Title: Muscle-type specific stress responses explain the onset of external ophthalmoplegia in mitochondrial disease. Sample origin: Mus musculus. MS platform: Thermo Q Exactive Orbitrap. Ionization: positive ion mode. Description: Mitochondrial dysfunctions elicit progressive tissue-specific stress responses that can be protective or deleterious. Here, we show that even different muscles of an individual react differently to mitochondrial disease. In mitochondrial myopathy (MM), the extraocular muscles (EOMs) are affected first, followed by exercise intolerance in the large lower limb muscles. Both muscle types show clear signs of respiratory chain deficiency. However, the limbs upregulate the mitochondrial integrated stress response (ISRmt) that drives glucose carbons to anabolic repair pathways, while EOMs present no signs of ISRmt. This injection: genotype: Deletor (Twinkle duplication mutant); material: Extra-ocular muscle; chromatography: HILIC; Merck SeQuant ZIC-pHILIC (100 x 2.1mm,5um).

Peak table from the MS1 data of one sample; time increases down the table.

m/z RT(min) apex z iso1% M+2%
58.065 13.20 2.0e5 - - -
59.061 13.22 1.3e6 - - -
162.929 13.22 2.1e5 - - -
338.030 13.22 1.7e5 - - -
122.006 13.24 1.2e5 - - -
74.098 13.28 2.2e5 - - -
59.061 13.30 1.2e6 - - -
78.956 13.30 5.9e5 - - -
260.197 13.32 2.3e5 - - -
106.972 13.34 2.0e6 - - -
137.984 13.34 2.0e5 - - -
376.849 13.34 1.3e5 - - -
114.066 13.36 2.0e6 - - -
164.921 13.36 1.5e6 - - -
270.885 13.36 4.6e5 - - -
205.947 13.36 1.2e5 - - -
142.939 13.38 1.1e6 - - -
204.913 13.38 5.9e5 - - -
183.965 13.38 3.7e5 - - -
310.877 13.38 3.3e5 - - -
58.065 13.38 2.0e5 - - -
205.155 13.40 1.8e5 - - -
180.894 13.40 1.7e5 - - -
286.859 13.40 9.6e4 - - -
220.887 13.44 1.1e5 - - -
114.066 13.46 2.0e6 - - -
290.884 13.46 5.0e5 - - -
78.956 13.48 1.8e6 - - -
356.856 13.52 1.7e5 - - -
542.857 13.52 8.8e4 - - -
106.972 13.54 1.2e6 - - -
250.892 13.54 6.7e5 - - -
69.045 13.54 3.8e5 - - -
228.910 13.54 1.5e5 - - -
186.918 13.54 1.1e5 - - -
236.998 13.54 9.0e4 - - -
220.896 13.56 2.0e5 - - -
464.081 13.56 1.5e5 - - -
334.874 13.56 1.3e5 - - -
268.902 13.56 1.2e5 - - -
312.892 13.58 2.0e5 - - -
242.878 13.58 1.9e5 - - -
184.920 13.60 1.4e6 - - -
180.904 13.60 5.0e5 - - -
74.098 13.60 1.9e5 - - -
202.886 13.60 1.6e5 - - -
61.040 13.66 5.0e5 - - -
372.830 13.66 1.0e5 - - -
104.071 13.68 1.3e6 - - -
82.053 13.68 5.8e5 - - -
266.866 13.68 5.2e5 - - -
146.926 13.68 4.9e5 - - -
69.045 13.68 4.3e5 - - -
158.922 13.68 4.2e5 - - -
306.858 13.68 2.7e5 - - -
84.911 13.68 1.2e5 - - -
118.082 13.68 1.1e5 - - -
350.848 13.68 9.0e4 - - -
328.866 13.72 1.5e5 - - -
258.852 13.72 1.0e5 - - -
58.065 13.76 2.0e5 - - -
76.076 13.76 1.2e5 - - -
122.945 13.78 5.7e5 - - -
218.860 13.78 1.4e5 - - -
236.870 13.78 1.2e5 - - -
178.903 13.78 8.8e4 - - -
322.832 13.80 2.2e5 - - -
274.826 13.80 9.7e4 - - -
234.870 13.83 1.1e5 - - -
74.094 13.85 8.7e4 - - -
200.894 13.87 1.3e6 - - -
196.878 13.87 5.7e5 - - -
176.165 13.87 4.9e5 1 9 -
80.954 13.87 3.7e5 - - -
202.892 13.87 1.9e5 - - -
157.134 13.87 1.2e5 - - -
198.876 13.87 9.9e4 - - -
340.804 13.87 8.9e4 - - -
282.839 13.89 8.0e5 - - -
284.838 13.89 1.6e5 - - -
244.884 13.89 1.5e5 - - -
344.840 13.91 1.8e5 - - -
444.796 13.91 1.1e5 - - -
132.077 13.95 1.7e6 1 3 -
234.834 13.95 2.3e5 - - -
160.896 13.95 2.0e5 - - -
160.908 13.95 1.5e5 - - -
118.082 13.95 1.5e5 - - -
176.865 13.95 1.2e5 - - -
218.892 13.95 1.1e5 - - -
153.139 13.95 1.0e5 - - -
79.990 13.97 1.3e6 - - -
138.919 13.97 8.6e5 - - -
175.144 13.97 2.4e5 - - -
176.866 13.97 2.3e5 - - -
199.181 13.99 9.0e4 - - -
59.061 14.01 1.2e6 - - -
82.053 14.01 6.5e5 - - -
338.806 14.01 2.8e5 - - -
382.796 14.01 1.3e5 - - -
362.811 14.03 1.3e5 - - -
164.898 14.05 1.0e5 - - -
322.858 14.07 3.4e5 - - -
262.856 14.07 1.7e5 - - -
216.868 14.09 2.0e6 - - -
218.866 14.09 4.1e5 - - -
290.800 14.09 1.3e5 - - -
356.778 14.11 1.7e5 - - -
462.768 14.11 1.3e5 - - -
160.909 14.11 1.1e5 - - -
260.858 14.13 7.5e5 - - -
354.780 14.13 5.2e5 - - -
250.808 14.13 4.5e5 - - -
460.770 14.13 2.9e5 - - -
398.770 14.13 2.3e5 - - -
276.832 14.15 2.0e6 1 4 31
79.990 14.15 1.5e6 - - -
212.852 14.15 1.0e6 - - -
64.016 14.15 9.0e5 - - -
360.814 14.15 5.2e5 - - -
370.754 14.15 4.9e5 - - -
476.744 14.15 4.6e5 - - -
140.918 14.15 2.4e5 - - -
250.843 14.15 2.4e5 - - -
214.850 14.15 2.3e5 - - -
622.727 14.15 1.9e5 - - -
318.783 14.15 1.7e5 - - -
540.743 14.15 1.4e5 - - -
118.082 14.15 1.3e5 - - -
160.894 14.15 1.2e5 - - -
376.788 14.17 9.6e5 1 6 37
338.832 14.17 9.2e5 - - -
316.785 14.17 9.0e5 - - -
300.812 14.17 6.0e5 - - -
414.744 14.17 2.5e5 - - -
277.095 14.17 2.4e5 - - -
638.700 14.17 2.2e5 - - -
640.698 14.17 1.2e5 - - -
576.700 14.17 8.8e4 - - -
178.865 14.17 8.7e4 - - -
232.842 14.19 1.8e6 - - -
250.051 14.19 7.7e5 - - -
180.871 14.19 7.5e5 - - -
478.742 14.19 1.9e5 - - -
422.814 14.19 1.6e5 - - -
440.786 14.19 1.5e5 - - -
416.742 14.19 1.2e5 - - -
83.060 14.21 1.6e6 - - -
59.061 14.21 1.2e6 - - -
438.788 14.21 4.2e5 - - -
522.771 14.21 2.1e5 - - -
98.926 14.21 1.3e5 - - -
560.726 14.21 1.0e5 - - -
79.990 14.23 1.6e6 1 3 12
138.919 14.23 1.4e6 - - -
234.840 14.23 5.5e5 - - -
176.869 14.23 4.2e5 - - -
238.876 14.23 3.3e5 - - -
538.745 14.23 2.8e5 - - -
252.806 14.23 1.2e5 - - -
174.896 14.25 8.0e5 - - -
372.752 14.25 1.8e5 - - -
436.725 14.27 1.0e5 - - -
153.958 14.29 1.4e5 - - -
306.774 14.29 1.2e5 - - -
312.808 14.29 1.0e5 - - -
162.112 14.29 1.0e5 - - -
624.725 14.29 8.9e4 - - -
114.066 14.31 2.0e6 - - -
79.990 14.31 1.5e6 - - -
340.830 14.31 2.9e5 - - -
243.981 14.31 1.0e5 - - -
156.077 14.33 2.0e6 - - -
234.865 14.33 1.9e5 - - -
176.894 14.33 1.3e5 - - -
332.789 14.33 9.9e4 - - -
176.872 14.37 7.4e5 - - -
194.877 14.37 2.6e5 - - -
126.103 14.39 1.1e6 - - -
176.883 14.40 2.5e5 - - -
72.081 14.46 4.8e5 - - -
104.071 14.54 1.5e6 - - -
90.055 14.54 7.4e5 - - -
90.091 14.54 5.0e5 - - -
69.045 14.54 4.4e5 - - -
139.123 14.54 4.3e5 - - -
148.097 14.54 4.2e5 - - -
58.065 14.54 2.0e5 - - -
137.980 14.54 1.7e5 - - -
111.092 14.54 1.5e5 - - -
61.040 14.56 5.5e5 - - -
152.920 14.56 1.1e5 - - -
131.118 14.58 1.0e5 - - -
104.071 14.70 1.1e6 - - -
118.082 14.70 1.2e5 - - -
74.094 14.70 1.1e5 - - -
64.016 14.72 4.6e5 - - -
58.065 14.72 2.0e5 - - -
139.123 14.76 3.7e5 - - -
118.123 14.76 1.1e5 - - -
61.040 14.78 5.1e5 - - -
69.045 14.78 3.9e5 - - -
139.123 14.86 3.7e5 - - -
87.092 14.86 1.1e5 - - -
62.060 14.88 6.7e5 - - -
347.229 14.90 1.2e5 1 17 -
189.160 14.94 9.4e5 1 11 -
62.060 14.96 1.6e6 - - -
191.139 15.02 2.8e5 1 7 -
177.087 15.06 1.4e5 - - -
133.097 15.08 1.3e6 - - -
116.071 15.08 5.2e5 1 7 -
204.134 15.08 9.6e4 - - -
218.150 15.10 2.3e5 - - -
171.053 15.12 1.0e5 - - -
174.124 15.14 1.3e5 - - -
115.087 15.16 1.3e5 - - -
179.128 15.20 1.3e5 - - -
357.249 15.22 4.7e5 - - -
58.065 15.22 3.8e5 - - -
61.040 15.24 5.1e5 - - -
60.081 15.24 3.8e5 - - -
83.060 15.26 1.6e6 - - -
104.071 15.26 1.3e6 - - -
59.061 15.26 1.1e6 - - -
69.045 15.28 4.1e5 - - -
104.100 15.35 1.1e5 - - -
58.065 15.37 8.3e5 1 5 5
104.103 15.37 6.6e5 - - -
82.053 15.37 4.7e5 - - -
157.097 15.37 2.9e5 - - -
104.135 15.37 1.5e5 - - -
104.096 15.37 1.3e5 - - -
104.136 15.39 1.2e5 - - -
60.081 15.41 8.5e5 - - -
139.123 15.43 4.2e5 - - -
83.060 15.47 1.8e6 - - -
59.061 15.47 1.1e6 - - -
94.930 15.47 9.7e5 - - -
60.081 15.47 8.1e5 1 5 -
59.073 15.47 2.3e5 - - -
118.082 15.47 1.3e5 - - -
325.160 15.47 9.9e4 - - -
104.111 15.49 8.3e5 - - -
104.110 15.49 7.8e5 - - -
104.113 15.49 1.6e5 - - -
104.118 15.49 1.4e5 - - -
199.084 15.49 8.7e4 - - -
58.065 15.51 8.4e5 - - -
106.111 15.51 2.0e5 - - -
118.082 15.51 1.6e5 - - -
104.079 15.53 2.0e5 - - -
104.071 15.55 1.4e6 - - -
104.103 15.55 9.4e5 - - -
59.073 15.55 2.3e5 - - -
228.820 15.61 1.6e5 - - -
161.128 15.63 1.2e6 1 8 -
144.102 15.65 1.5e5 - - -
136.022 15.67 6.3e5 1 8 6
83.060 15.69 1.5e6 - - -
132.077 15.69 9.5e5 - - -
75.100 15.69 7.9e5 - - -
61.040 15.69 6.3e5 - - -
102.091 15.69 3.8e5 - - -
69.045 15.71 4.3e5 - - -
189.135 15.73 1.0e6 1 9 -
180.105 15.73 1.7e5 - - -
189.142 15.81 1.1e5 - - -
59.061 15.83 1.1e6 - - -
72.081 15.83 5.8e5 1 5 7
106.086 15.83 3.1e5 - - -
118.090 15.85 1.5e5 - - -
188.139 15.87 1.4e6 - - -
76.076 15.87 6.0e5 1 4 -
86.060 15.89 2.2e5 - - -
103.087 15.89 1.4e5 - - -
74.098 15.93 3.2e5 - - -
234.870 15.97 1.1e5 - - -
265.112 16.05 2.0e5 - - -
115.087 16.07 1.3e5 - - -
118.082 16.11 1.1e5 - - -
82.053 16.16 3.4e5 - - -
59.061 16.18 9.7e5 - - -
83.060 16.24 1.4e6 - - -
212.084 16.26 9.1e4 - - -
185.069 16.28 6.3e5 1 7 9
358.200 16.28 5.3e5 1 14 -
147.118 16.28 1.2e5 - - -
147.107 16.28 1.0e5 - - -
223.025 16.28 1.0e5 - - -
212.106 16.28 9.3e4 - - -
212.103 16.28 8.8e4 - - -
191.103 16.30 1.0e6 - - -
84.081 16.30 7.5e5 1 6 -
61.040 16.30 5.8e5 - - -
136.022 16.30 4.6e5 - - -
72.081 16.30 3.9e5 - - -
128.071 16.30 2.2e5 - - -
129.102 16.30 2.1e5 - - -
267.113 16.30 1.5e5 - - -
251.135 16.30 1.3e5 - - -
210.109 16.30 1.0e5 - - -
104.071 16.32 1.7e6 - - -
83.060 16.32 1.4e6 - - -
139.018 16.32 1.4e6 - - -
123.055 16.32 6.7e5 - - -
169.095 16.32 3.3e5 - - -
293.218 16.32 1.1e5 - - -
207.051 16.34 1.2e5 - - -
148.110 16.34 1.1e5 - - -
61.040 16.36 5.6e5 - - -
226.086 16.36 1.6e5 - - -
58.065 16.38 2.2e5 - - -
74.098 16.40 2.5e5 - - -
139.123 16.54 4.0e5 - - -
118.083 16.56 1.2e5 - - -
58.065 16.58 1.9e5 - - -
118.082 16.60 1.1e5 - - -
132.077 16.62 4.4e5 - - -
113.090 16.64 3.5e5 - - -
164.128 16.66 1.4e5 - - -
69.045 16.74 3.7e5 - - -
184.090 16.74 1.1e5 - - -
113.090 16.78 4.4e5 - - -
95.060 16.80 3.7e5 - - -
143.040 16.80 2.6e5 - - -
58.065 16.84 1.8e5 - - -
164.067 16.92 6.3e5 1 12 -
74.099 16.92 1.1e5 - - -
118.092 16.92 9.7e4 - - -
69.045 16.94 3.8e5 - - -
148.097 16.94 3.8e5 - - -
83.060 16.96 1.4e6 - - -
59.061 16.96 9.1e5 - - -
72.081 16.96 3.8e5 - - -
70.065 16.96 2.3e5 - - -
175.125 16.96 2.1e5 - - -
95.060 16.98 5.2e5 1 7 -
82.053 16.98 3.2e5 - - -
130.098 16.98 3.2e5 - - -
254.092 17.00 2.2e5 - - -
213.075 17.00 1.9e5 - - -
386.207 17.00 1.0e5 - - -
219.109 17.02 1.0e6 1 9 -
158.093 17.02 7.5e5 1 7 -
59.061 17.04 8.5e5 - - -
61.040 17.04 5.3e5 - - -
176.116 17.04 4.8e5 - - -
197.101 17.04 2.4e5 - - -
238.115 17.04 2.1e5 1 10 12
58.065 17.06 2.0e5 - - -
127.098 17.06 1.4e5 - - -
175.111 17.10 2.1e5 - - -
175.129 17.10 9.5e4 - - -
118.082 17.10 9.1e4 - - -
95.060 17.12 4.4e5 - - -
136.022 17.12 4.0e5 - - -
70.065 17.14 2.0e5 - - -
123.040 17.25 1.3e6 - - -
113.090 17.25 5.2e5 - - -
139.123 17.25 4.7e5 - - -
113.084 17.25 1.5e5 - - -
166.064 17.25 1.2e5 - - -
139.018 17.27 1.5e6 1 6 -
59.061 17.27 8.2e5 - - -
74.098 17.31 3.0e5 - - -
125.038 17.31 1.9e5 - - -
75.100 17.33 4.4e5 - - -
82.053 17.39 2.7e5 - - -
58.065 17.43 1.8e5 - - -
88.076 17.51 5.6e5 - - -
74.094 17.51 1.1e5 - - -
104.071 17.53 1.3e6 - - -
58.065 17.53 1.7e5 - - -
83.060 17.59 1.2e6 - - -
143.040 17.77 4.0e5 - - -
203.007 17.77 3.9e5 1 12 -
148.097 17.77 3.6e5 - - -
260.011 17.77 1.1e5 - - -
58.065 17.87 1.8e5 - - -
118.082 17.87 1.3e5 - - -
58.065 17.95 1.6e5 - - -
139.123 18.03 3.9e5 - - -
148.097 18.05 3.3e5 - - -
136.022 18.07 4.4e5 - - -
143.040 18.07 3.9e5 - - -
58.065 18.09 1.6e5 - - -
276.975 18.09 9.9e4 - - -
69.045 18.17 3.3e5 - - -
118.091 18.19 1.5e5 - - -
59.061 18.29 7.8e5 - - -
136.022 18.29 4.3e5 - - -
69.045 18.29 3.5e5 - - -
148.097 18.29 3.3e5 - - -
118.082 18.29 1.0e5 - - -
255.098 18.31 1.1e5 - - -
132.077 18.35 3.8e5 - - -
114.066 18.44 1.9e6 - - -
83.060 18.44 9.1e5 - - -
61.040 18.44 6.4e5 - - -
